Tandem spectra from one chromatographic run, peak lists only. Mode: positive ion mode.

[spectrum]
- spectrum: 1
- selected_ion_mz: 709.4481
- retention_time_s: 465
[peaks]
(105.0660 21)
(119.0878 21)
(131.0844 20)
(133.1017 100)
(142.0775 20)
(143.0856 25)
(144.0918 17)
(145.1005 34)
(156.0944 20)
(157.1006 57)
(158.1089 22)
(159.1161 16)
(171.1177 46)
(173.1326 29)
(194.1107 18)
(196.1232 22)
(197.1392 17)
(207.1192 21)
(209.1325 33)
(210.1386 19)
(211.1448 17)
(221.1368 23)
(223.1467 19)
(235.1519 15)
(251.1825 15)
(261.1661 15)
(289.1951 17)
(565.5242 28)

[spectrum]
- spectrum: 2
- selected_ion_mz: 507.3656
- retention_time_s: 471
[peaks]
(101.0656 2)
(103.0678 2)
(133.1003 2)
(145.0918 4)
(158.1163 2)
(195.0930 2)
(209.0768 2)
(240.2228 2)
(249.0913 2)
(251.1234 6)
(252.0993 2)
(253.2659 3)
(254.2514 14)
(255.2595 2)
(281.3033 3)
(282.2851 7)
(283.2798 7)
(299.3015 3)
(311.3094 4)
(313.2834 5)
(314.2740 3)
(412.1774 2)
(463.3438 3)
(465.3317 2)
(489.3493 2)
(504.3901 4)
(505.3420 4)
(507.3685 100)

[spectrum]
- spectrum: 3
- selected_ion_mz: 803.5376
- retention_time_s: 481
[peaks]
(149.1270 5)
(221.1048 5)
(225.0836 7)
(236.0780 12)
(251.0864 24)
(291.1973 5)
(301.1489 16)
(303.1577 5)
(407.2056 10)
(413.2654 100)
(414.2674 32)
(415.2480 7)
(421.3329 6)
(481.2955 7)
(541.3763 5)
(579.5179 6)
(593.5695 8)
(799.2071 6)
(801.5312 22)

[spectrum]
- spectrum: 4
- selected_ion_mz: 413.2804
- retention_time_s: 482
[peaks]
(105.0712 29)
(107.0856 15)
(119.0855 51)
(129.0741 17)
(131.0841 15)
(133.1008 100)
(134.1094 28)
(143.0862 40)
(144.0914 20)
(145.1065 43)
(156.0915 22)
(157.1013 57)
(158.1063 38)
(171.1127 22)
(173.1356 27)
(182.1113 16)
(183.1216 18)
(193.1046 18)
(194.1081 19)
(195.1275 28)
(197.1344 20)
(206.1275 20)
(207.1266 16)
(221.1361 19)
(235.1520 18)
(247.1473 17)
(301.1411 18)
(411.3036 15)

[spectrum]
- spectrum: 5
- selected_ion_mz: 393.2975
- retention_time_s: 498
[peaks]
(121.0916 6)
(126.0387 8)
(150.0797 4)
(177.0893 100)
(178.0892 15)
(185.1326 5)
(193.1230 9)
(207.1011 26)
(208.0928 5)
(253.1287 8)
(281.1786 4)
(283.1579 10)
(390.3352 7)
(391.3226 5)
(393.3003 60)

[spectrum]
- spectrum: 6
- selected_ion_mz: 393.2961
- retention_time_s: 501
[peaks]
(139.0843 4)
(152.0738 8)
(177.0894 100)
(178.0943 9)
(181.0190 6)
(182.0163 4)
(207.1005 20)
(253.1449 13)
(281.1760 5)
(283.1598 8)
(391.2558 4)

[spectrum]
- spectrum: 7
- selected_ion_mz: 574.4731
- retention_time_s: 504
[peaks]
(91.0490 35)
(105.0719 51)
(107.0852 45)
(109.0992 100)
(117.0699 28)
(119.0843 74)
(121.1042 25)
(131.0828 40)
(133.0995 58)
(143.0874 48)
(145.1008 75)
(147.1168 27)
(157.0999 81)
(158.1058 25)
(159.1205 48)
(169.1009 35)
(171.1157 35)
(173.1332 28)
(183.1189 48)
(185.1363 33)
(195.1167 63)
(196.1273 34)
(197.1287 38)
(209.1320 43)
(211.1495 77)
(221.1315 45)
(223.1471 47)
(235.1552 30)

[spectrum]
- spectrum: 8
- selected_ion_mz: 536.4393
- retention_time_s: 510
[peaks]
(93.0680 38)
(95.0828 31)
(105.0686 75)
(107.0849 70)
(119.0844 69)
(120.0931 32)
(121.1003 50)
(131.0844 38)
(133.1024 52)
(143.0865 54)
(145.1018 93)
(156.0934 36)
(157.1002 100)
(158.1085 31)
(159.1176 67)
(170.1134 30)
(171.1176 36)
(173.1337 33)
(182.1179 33)
(183.1164 48)
(185.1351 46)
(195.1137 43)
(197.1319 47)
(199.1495 28)
(207.1217 45)
(209.1300 56)
(211.1540 36)
(223.1492 30)

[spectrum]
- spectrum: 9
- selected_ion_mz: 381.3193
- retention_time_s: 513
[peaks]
(91.0544 11)
(95.0826 13)
(105.0756 7)
(107.0835 8)
(109.1047 5)
(119.0846 19)
(120.0917 5)
(121.0646 47)
(122.0706 5)
(129.0652 5)
(131.0972 6)
(132.0557 12)
(133.1075 5)
(135.1166 12)
(147.0824 100)
(148.0860 15)
(158.0730 9)
(159.0813 10)
(161.0956 10)
(173.0928 40)
(185.0975 6)
(187.1109 6)
(199.1042 12)
(213.1283 6)
(219.2047 8)
(247.2480 10)
(255.1770 5)
(381.3197 29)

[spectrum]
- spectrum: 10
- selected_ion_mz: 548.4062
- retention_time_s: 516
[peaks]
(105.0675 23)
(119.0863 33)
(131.0856 31)
(133.1018 100)
(143.0909 31)
(144.0914 20)
(145.1060 55)
(156.0952 39)
(157.1027 57)
(158.1118 20)
(169.1012 18)
(171.1205 39)
(173.1417 27)
(183.1146 29)
(195.1221 23)
(197.1357 26)
(207.1210 22)
(208.1302 19)
(209.1382 28)
(211.1525 20)
(221.1310 28)
(222.1454 17)
(235.1501 19)
(237.1640 17)
(247.1541 17)
(249.1705 17)
(261.1619 19)
(263.1847 17)

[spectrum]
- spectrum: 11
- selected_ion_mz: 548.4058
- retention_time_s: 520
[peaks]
(105.0672 16)
(109.1016 43)
(119.0846 35)
(121.1060 15)
(131.0901 11)
(133.1035 100)
(142.0813 11)
(143.0858 16)
(145.1033 49)
(156.0948 19)
(157.1037 55)
(158.1102 32)
(169.1041 20)
(171.1172 33)
(173.1345 31)
(183.1128 11)
(184.1284 12)
(193.1079 11)
(197.1418 26)
(199.1507 15)
(209.1305 19)
(211.1514 24)
(221.1398 14)
(223.1491 30)
(235.1464 24)
(236.1608 13)
(275.1792 11)
(298.3477 16)

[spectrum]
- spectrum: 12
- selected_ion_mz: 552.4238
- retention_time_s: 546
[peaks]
(91.0496 12)
(93.0675 12)
(95.0832 13)
(105.0667 37)
(107.0828 19)
(119.0832 42)
(121.1011 23)
(131.0835 17)
(133.0990 29)
(143.0831 15)
(145.1004 29)
(147.1145 12)
(155.0868 11)
(156.0909 11)
(157.0978 31)
(159.1152 22)
(169.1005 12)
(171.1161 18)
(183.1179 17)
(185.1305 12)
(194.1081 13)
(195.1118 16)
(196.1294 12)
(197.1306 12)
(209.1293 20)
(211.1494 12)
(249.1584 13)
(550.6201 100)

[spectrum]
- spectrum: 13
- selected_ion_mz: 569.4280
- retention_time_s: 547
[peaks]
(95.0807 17)
(105.0675 19)
(107.0826 15)
(117.0714 12)
(119.0832 41)
(120.0897 16)
(121.0984 13)
(131.0820 38)
(133.1003 26)
(145.0995 31)
(146.1068 11)
(156.0926 18)
(157.0961 19)
(159.1192 15)
(169.1038 19)
(183.1148 11)
(196.1176 13)
(197.1308 28)
(199.1482 15)
(209.1349 13)
(211.1432 14)
(223.1442 13)
(225.1637 10)
(235.1508 10)
(249.1607 18)
(261.1700 11)
(265.1996 15)
(567.4575 100)

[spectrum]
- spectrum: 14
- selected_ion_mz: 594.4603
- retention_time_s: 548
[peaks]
(91.0493 9)
(105.0683 9)
(109.0922 9)
(119.0858 10)
(121.0994 21)
(133.0990 11)
(135.1155 7)
(145.1041 11)
(159.1090 13)
(161.1358 10)
(162.1370 8)
(171.1148 8)
(178.1608 88)
(179.1599 13)
(197.1393 13)
(199.1322 8)
(223.1476 7)
(230.1788 8)
(241.1966 8)
(307.2284 8)
(309.3153 12)
(310.3075 100)
(311.3232 16)
(319.2545 7)
(327.3362 16)
(576.4630 21)
(577.4594 8)
(594.4683 44)

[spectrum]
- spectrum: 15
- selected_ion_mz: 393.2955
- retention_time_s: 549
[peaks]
(177.0905 100)
(178.0902 12)
(207.1058 15)
(208.1077 11)
(253.1332 12)
(283.1469 5)

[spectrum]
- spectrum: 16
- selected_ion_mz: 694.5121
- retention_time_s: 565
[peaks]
(253.2022 5)
(348.2464 12)
(369.2367 5)
(410.2780 5)
(411.2597 9)
(439.2524 10)
(456.2821 35)
(457.2830 14)
(458.2585 5)
(463.3645 4)
(677.6227 4)
(691.4672 7)
(692.4707 10)
(692.8178 5)
(694.5050 100)

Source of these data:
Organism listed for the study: Actinomyces
Mass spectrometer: micrOTOF-Q II
Study: Marine Actinos including LomC and Lym standards
